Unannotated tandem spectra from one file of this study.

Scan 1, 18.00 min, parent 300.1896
mz: 110.0926,112.1121,136.0724,144.0794,163.1406,183.1128,193.1142,194.1217,206.0944,209.1096,222.1179,224.1267,231.1233,237.1410,264.1601,274.1227,294.1880,300.1851
rel. int.: 44,27,100,97,25,47,50,84,26,27,88,85,40,25,55,31,51,35

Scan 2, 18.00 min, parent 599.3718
mz: 599.3727
rel. int.: 100

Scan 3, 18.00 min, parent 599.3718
mz: 110.0928,136.1131,144.0796,158.0937,160.1129,184.1117,224.1314,251.1363,253.1656,279.1895,324.1753,333.1936,334.1967,368.2184,399.2379,427.2760,456.2963,599.3727
rel. int.: 16,100,36,95,24,19,17,19,31,17,17,65,19,28,21,23,28,23

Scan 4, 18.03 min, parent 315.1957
mz: 309.1951,310.1990,315.1959
rel. int.: 100,11,29

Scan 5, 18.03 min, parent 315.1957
mz: 105.0697,109.0864,124.1120,135.1007,140.0928,158.0966,161.0831,179.0981,182.0914,183.1055,194.0953,195.0963,224.1310,231.1406,251.1488,284.1540,292.1865,299.6761
rel. int.: 20,51,100,33,23,44,21,22,27,22,30,24,32,27,28,29,19,27

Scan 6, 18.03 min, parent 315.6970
mz: 312.7021,315.6974
rel. int.: 2,100

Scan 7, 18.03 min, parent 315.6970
mz: 109.0875,110.0927,144.0802,157.0886,158.0951,167.1001,172.1003,182.0945,195.1032,196.1117,225.1375,235.1174,237.1328,247.1196,263.1567,274.1324,299.6877,304.1875
rel. int.: 48,29,95,24,95,61,38,32,100,37,62,26,33,29,69,27,30,47

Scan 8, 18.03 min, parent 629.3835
mz: 629.3844
rel. int.: 100

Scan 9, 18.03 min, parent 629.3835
mz: 124.1081,134.0932,136.1105,158.1012,159.0957,182.0997,291.1864,317.1781,318.1137,352.1392,464.2268,486.3011,543.3419,544.3462,597.3494,598.3568,599.3611,629.3785
rel. int.: 25,67,32,42,31,34,35,28,35,29,27,44,59,62,56,82,50,100

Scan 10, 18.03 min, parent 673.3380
mz: 673.3382
rel. int.: 100

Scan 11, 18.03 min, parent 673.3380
mz: 107.0716,124.0720,130.0687,146.0639,209.0943,262.1302,263.1407,276.0966,294.1465,319.1429,320.1446,321.1537,323.1842,351.1747,352.1635,353.1732,379.2390,531.2142
rel. int.: 5,8,9,6,7,10,6,9,13,100,21,5,5,19,12,5,8,14

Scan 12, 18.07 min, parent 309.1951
mz: 309.1949
rel. int.: 100

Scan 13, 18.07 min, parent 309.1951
mz: 110.0957,136.1107,144.0804,158.0949,172.1122,173.1109,176.1054,182.0988,189.1084,195.0995,196.1107,197.1121,202.1192,203.1303,223.1325,224.1387,253.1683,309.1971
rel. int.: 20,15,52,39,23,15,15,24,24,25,27,18,17,28,25,14,15,100

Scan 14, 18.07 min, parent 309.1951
mz: 114.0359,126.0906,142.0656,144.0782,157.0892,158.0963,164.1031,165.0677,167.0589,170.0957,172.1103,176.1023,187.0930,237.1385,292.1810,295.6872,299.6792,300.1918
rel. int.: 36,60,47,96,48,45,47,40,42,53,42,48,50,45,39,66,46,100

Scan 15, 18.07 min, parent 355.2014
mz: 355.2012
rel. int.: 100

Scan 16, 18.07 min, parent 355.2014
mz: 108.0810,122.0938,123.1030,124.1070,136.1112,145.0986,157.0857,210.0875,214.0827,215.0850,222.1088,229.1102,230.1259,279.1781,282.1368,320.6690,338.1954,355.1996
rel. int.: 19,19,60,70,30,9,15,10,88,9,9,100,35,8,12,18,18,28

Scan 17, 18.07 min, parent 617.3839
mz: 617.3837
rel. int.: 100

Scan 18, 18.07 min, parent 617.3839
mz: 136.1114,137.1121,144.0803,158.0963,224.1292,225.1292,237.1402,250.1492,253.1746,333.1912,339.2109,351.2081,425.2611,440.2642,458.3098,473.2942,615.3751,617.3817
rel. int.: 68,31,41,100,24,20,31,18,21,30,19,80,19,20,18,18,19,66

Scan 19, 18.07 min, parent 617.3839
mz: 144.0751,195.0911,206.0951,222.1341,224.1286,231.0991,237.1383,253.1712,277.1605,279.1878,334.1774,351.2008,419.1986,425.2167,443.2555,447.3075,473.2945,474.3194
rel. int.: 85,38,18,38,38,21,27,21,19,43,18,100,29,23,29,22,18,33

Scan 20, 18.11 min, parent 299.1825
mz: 299.1829
rel. int.: 100

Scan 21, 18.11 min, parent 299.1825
mz: 144.0819,145.0963,156.0891,158.0959,173.1035,181.0843,182.0882,193.0841,196.1066,208.1135,215.1161,233.1258,234.1125,237.1298,262.1497,271.1322,273.1216,277.1624
rel. int.: 54,70,31,87,27,26,87,73,100,40,60,59,29,60,37,67,27,35

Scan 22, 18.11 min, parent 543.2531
mz: 543.2532
rel. int.: 100

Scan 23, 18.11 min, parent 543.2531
mz: 101.0586,228.0410,249.1146,281.0668,291.1176,318.1062,347.1594,471.1522,484.1653,485.1500,498.1792,499.1797,513.2066,514.2031,515.2184,516.2173,518.2395,543.2474
rel. int.: 6,7,9,8,10,10,7,9,17,8,20,9,74,21,12,8,8,100

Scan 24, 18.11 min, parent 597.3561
mz: 597.3567
rel. int.: 100

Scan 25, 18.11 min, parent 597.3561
mz: 116.0662,134.0960,136.1103,144.0893,156.0802,224.1331,277.1657,282.1113,298.1518,333.1944,334.2028,425.2445,428.1942,456.2875,503.2680,543.3379,569.3262,597.3565
rel. int.: 18,54,55,34,12,47,22,12,15,100,32,23,24,22,17,11,18,68

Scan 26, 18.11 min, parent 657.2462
mz: 657.2466
rel. int.: 100

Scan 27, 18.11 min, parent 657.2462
mz: 152.1443,207.0857,208.0964,222.1232,235.1332,237.1390,283.1120,358.2448,368.1234,473.1860,496.1475,498.1371,498.1844,513.1972,514.1981,543.2542,544.2583,545.2668
rel. int.: 32,19,23,28,23,39,16,31,16,19,24,26,18,100,29,45,63,31

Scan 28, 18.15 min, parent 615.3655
mz: 614.3586,615.3654
rel. int.: 15,100

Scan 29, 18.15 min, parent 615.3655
mz: 122.0960,124.1130,134.0952,136.1115,144.0804,158.0956,224.1353,236.1441,237.1371,250.1573,253.1732,279.1853,339.2048,349.1914,351.2057,352.2072,365.2204,474.3076
rel. int.: 17,28,17,81,49,61,20,15,20,14,17,37,18,22,100,25,31,51

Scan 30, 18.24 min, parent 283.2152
mz: 283.2159
rel. int.: 100

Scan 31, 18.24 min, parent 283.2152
mz: 107.0775,110.0973,122.0944,144.0754,156.0765,158.0982,170.0973,182.0868,198.1230,203.1237,207.1000,212.1405,222.1271,250.1563,266.1627,270.1357,274.1351,283.2180
rel. int.: 37,87,45,12,51,15,12,17,28,13,32,12,17,12,16,36,17,100

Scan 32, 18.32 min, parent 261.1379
mz: 261.1378
rel. int.: 100

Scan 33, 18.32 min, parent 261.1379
mz: 115.0563,152.0558,153.0650,176.0573,190.0822,203.0704,219.1706,220.1072,221.0793,222.1118,230.0785,231.0895,234.1080,244.0985,245.1082,246.1148,247.1183,261.1395
rel. int.: 3,5,10,3,14,3,3,7,2,4,4,14,2,5,10,43,27,100

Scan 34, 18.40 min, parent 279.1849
mz: 279.1848
rel. int.: 100

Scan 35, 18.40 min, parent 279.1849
mz: 193.0873,195.1032,206.0959,207.1034,208.1095,209.1183,220.1118,221.1194,222.1243,223.1303,224.1379,234.1264,235.1261,236.1399,237.1462,250.1569,251.1584,279.1849
rel. int.: 11,5,18,25,16,7,6,20,46,14,7,17,12,88,20,34,20,100

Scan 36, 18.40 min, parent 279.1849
mz: 109.0897,175.1023,181.0780,182.0782,191.0579,194.0913,196.0964,207.1024,220.1135,222.1285,235.1204,236.1342,237.1425,251.0873,251.1594,253.1755,257.0869,279.1813
rel. int.: 38,31,24,37,32,30,33,92,55,100,34,79,36,48,30,24,29,65

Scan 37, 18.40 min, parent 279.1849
mz: 145.0868,207.1107,208.1047,210.1168,221.1151,222.1249,222.1795,223.1308,234.1344,235.1173,236.1417,237.1441,245.0907,250.1444,251.0869,251.1597,264.1585,279.1888
rel. int.: 7,14,32,7,16,21,10,19,10,7,100,25,9,25,9,10,9,64

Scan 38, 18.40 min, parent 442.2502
mz: 441.2474,442.2502
rel. int.: 6,100

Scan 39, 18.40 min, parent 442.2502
mz: 102.1253,110.0941,158.0957,168.0797,176.0652,183.0656,214.0800,236.1382,237.1279,257.1388,263.1543,265.1623,270.1469,279.1220,337.1653,366.1375,379.2366,405.2144
rel. int.: 41,72,100,30,26,26,22,34,58,45,34,22,45,36,22,29,91,29

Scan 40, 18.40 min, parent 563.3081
mz: 563.3083
rel. int.: 100

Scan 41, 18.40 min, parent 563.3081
mz: 112.1136,124.1131,149.0557,169.0963,170.0965,172.0673,211.1220,237.1429,252.1619,279.1855,288.1274,387.1858,419.1653,434.2097,448.2289,450.2590,497.8396,533.2972
rel. int.: 74,40,38,39,100,41,88,63,46,38,40,66,58,48,38,39,32,33

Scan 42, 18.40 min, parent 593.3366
mz: 593.3371
rel. int.: 100

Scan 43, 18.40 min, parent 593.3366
mz: 127.0500,167.0705,193.0837,206.0936,207.1011,208.1176,221.1155,222.1245,224.1116,236.1400,237.1473,260.1388,279.1843,280.1856,298.1481,355.2088,535.2521,550.2649
rel. int.: 7,10,7,9,11,9,17,37,7,42,10,11,100,19,12,11,7,8

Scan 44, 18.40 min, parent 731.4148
mz: 731.4144
rel. int.: 100

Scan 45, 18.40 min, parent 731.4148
mz: 140.0548,150.0902,167.0610,219.1019,221.1161,222.1290,232.1094,236.1382,238.1468,248.1400,249.1303,265.1220,279.1878,280.1917,351.1402,381.2151,405.2216,703.3504
rel. int.: 22,13,35,18,19,57,18,24,19,46,24,14,100,47,13,13,14,14

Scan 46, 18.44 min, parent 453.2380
mz: 453.2381
rel. int.: 100

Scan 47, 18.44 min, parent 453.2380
mz: 160.0792,179.0582,194.0634,194.0930,197.1071,219.0851,226.1198,249.1224,265.1660,276.1158,308.1544,309.1520,335.1801,336.1786,363.1655,364.1675,395.1823,396.1974
rel. int.: 19,24,27,17,12,16,17,14,12,28,12,26,17,17,100,74,37,38

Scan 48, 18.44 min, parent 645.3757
mz: 645.3771
rel. int.: 100

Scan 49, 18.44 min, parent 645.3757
mz: 100.0775,144.0788,148.1091,171.0909,195.0950,207.0933,216.1051,224.1289,236.1468,253.1762,261.0978,277.1622,323.1748,382.2118,415.2592,418.2819,488.2926,490.2807
rel. int.: 76,93,97,67,70,61,99,100,65,69,80,92,74,68,67,55,78,96

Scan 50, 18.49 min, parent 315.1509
mz: 102.1279,271.2624,279.1848,280.1887,281.1910,301.1984,301.6998,302.2011,309.1944,315.1503
rel. int.: 24,4,100,21,2,29,14,3,3,4

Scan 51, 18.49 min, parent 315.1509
mz: 105.0665,111.0776,118.0619,125.0587,156.0735,160.1151,198.0545,221.1225,237.1498,238.1390,249.1345,258.1221,285.1055,286.1030,287.1092,288.0989,306.1528,312.1654
rel. int.: 11,15,7,20,8,6,9,7,9,11,11,6,100,84,40,8,6,17

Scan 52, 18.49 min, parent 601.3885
mz: 601.3893
rel. int.: 100

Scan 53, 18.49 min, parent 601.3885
mz: 107.0860,122.0936,124.1100,134.0995,136.1127,144.0788,158.0941,222.1147,223.1185,237.1318,279.1855,335.2050,349.2236,430.2935,443.2807,443.7283,526.2595,601.3890
rel. int.: 47,31,43,32,60,60,28,46,32,31,60,88,61,36,48,30,29,100

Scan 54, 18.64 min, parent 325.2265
mz: 325.2269
rel. int.: 100

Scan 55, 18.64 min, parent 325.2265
mz: 130.0647,136.1160,158.1007,180.0769,193.0906,194.0964,207.1024,209.1196,210.1232,222.1269,223.1306,224.1323,234.1277,236.1404,250.1629,251.1620,279.1772,280.1931
rel. int.: 34,51,37,27,22,19,52,27,26,100,21,29,31,91,45,34,68,23

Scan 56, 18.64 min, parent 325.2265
mz: 124.1118,144.0779,158.0946,180.0758,181.0879,182.0926,208.1061,210.1274,219.0962,220.1121,221.1194,222.1253,236.1436,237.1417,250.1577,279.1820,280.1926,310.6764
rel. int.: 16,17,18,25,31,35,38,57,19,24,20,88,83,31,77,100,36,25

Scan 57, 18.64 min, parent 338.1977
mz: 338.1982
rel. int.: 100

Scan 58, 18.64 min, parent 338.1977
mz: 122.0932,144.0780,159.0913,168.0740,180.0820,181.0817,187.0826,194.0938,196.1094,206.0921,208.1112,220.1102,234.1203,251.1537,265.1488,274.1608,300.1714,338.1989
rel. int.: 24,63,41,23,24,32,28,28,22,25,40,30,22,24,22,32,41,100

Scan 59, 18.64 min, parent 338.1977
mz: 114.0513,122.0621,130.0701,136.1112,157.0890,167.0669,178.0660,183.1128,186.0852,193.0814,206.0918,226.1453,238.1404,271.1314,276.1483,301.1630,308.1786,330.2029
rel. int.: 43,92,36,69,41,33,34,70,45,100,45,32,40,33,32,49,97,74

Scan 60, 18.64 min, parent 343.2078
mz: 342.2032,343.2088
rel. int.: 2,100

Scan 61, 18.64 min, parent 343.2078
mz: 162.0948,169.0566,193.0637,211.1195,239.1530,243.1298,267.1186,278.1627,291.1493,296.1299,298.1412,301.1721,302.1859,302.6789,307.1312,319.1398,321.1590,335.1412
rel. int.: 38,32,29,58,40,41,34,29,30,34,33,41,100,50,39,34,40,29

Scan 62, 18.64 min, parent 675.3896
mz: 675.3902
rel. int.: 100

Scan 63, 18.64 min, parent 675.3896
mz: 124.1116,144.0775,185.1027,194.0931,208.1088,216.1005,236.1269,323.1749,365.2176,371.2369,379.2355,383.2408,443.2593,457.2808,458.2858,615.3583,616.3773,675.3896
rel. int.: 30,41,21,22,25,35,29,70,34,28,31,24,38,77,72,43,39,100

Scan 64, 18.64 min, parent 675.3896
mz: 125.1155,144.0776,178.0868,202.0829,208.1013,263.1479,264.1624,277.1442,293.1356,296.1441,301.1635,323.1749,344.2263,365.2160,444.2680,521.2351,616.3780,658.3276
rel. int.: 33,93,60,100,36,42,41,53,69,34,33,63,35,56,32,48,33,36

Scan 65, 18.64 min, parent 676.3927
mz: 673.3977,676.3935
rel. int.: 1,100

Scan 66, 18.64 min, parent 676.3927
mz: 122.0906,124.1114,125.1105,134.0939,174.0824,183.0908,214.0887,231.1195,323.1753,324.1616,325.1805,365.1721,454.2451,458.2824,544.2896,572.3196,582.3398,676.3939
rel. int.: 47,100,31,38,33,24,34,50,26,40,37,35,27,42,27,26,23,85

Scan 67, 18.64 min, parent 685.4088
mz: 685.4101
rel. int.: 100

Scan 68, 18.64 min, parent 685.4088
mz: 124.1110,150.0911,176.1131,184.1266,210.1185,225.1173,307.1438,331.1756,333.1896,353.1739,365.2085,375.7148,597.3534,636.3738,651.3619,652.3654,653.3718,685.4036
rel. int.: 23,24,20,25,31,24,18,34,100,19,22,34,50,21,91,19,58,35

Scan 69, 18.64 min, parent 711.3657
mz: 709.3695,711.3667
rel. int.: 4,100

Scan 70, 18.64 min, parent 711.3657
mz: 124.1116,125.1181,128.0441,202.0821,237.1400,263.1505,311.2147,323.1690,325.1956,443.2862,457.2838,485.2851,598.3491,615.3692,616.3550,626.3218,675.3844,676.3764
rel. int.: 41,16,29,19,31,30,25,100,16,28,35,16,21,47,39,18,93,63

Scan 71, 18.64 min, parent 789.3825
mz: 787.3787,789.3834
rel. int.: 2,100

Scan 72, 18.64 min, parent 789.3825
mz: 115.0543,134.0968,171.0889,213.1041,217.1062,263.1506,323.1700,324.1765,365.2231,379.2392,457.2825,458.2881,459.2940,598.3548,598.4089,615.3516,675.3797,676.3940
rel. int.: 15,20,12,14,15,20,50,15,16,13,62,12,17,19,15,34,100,35

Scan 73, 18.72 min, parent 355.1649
mz: 355.1641
rel. int.: 100

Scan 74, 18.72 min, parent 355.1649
mz: 106.0646,108.0827,109.0826,119.0473,120.0780,121.0822,146.0566,154.0849,158.0576,170.0959,180.1028,181.1012,198.0780,209.0836,268.1463,280.1389,284.1288,355.1605
rel. int.: 100,51,16,80,51,25,28,23,30,23,61,27,18,29,25,38,17,23
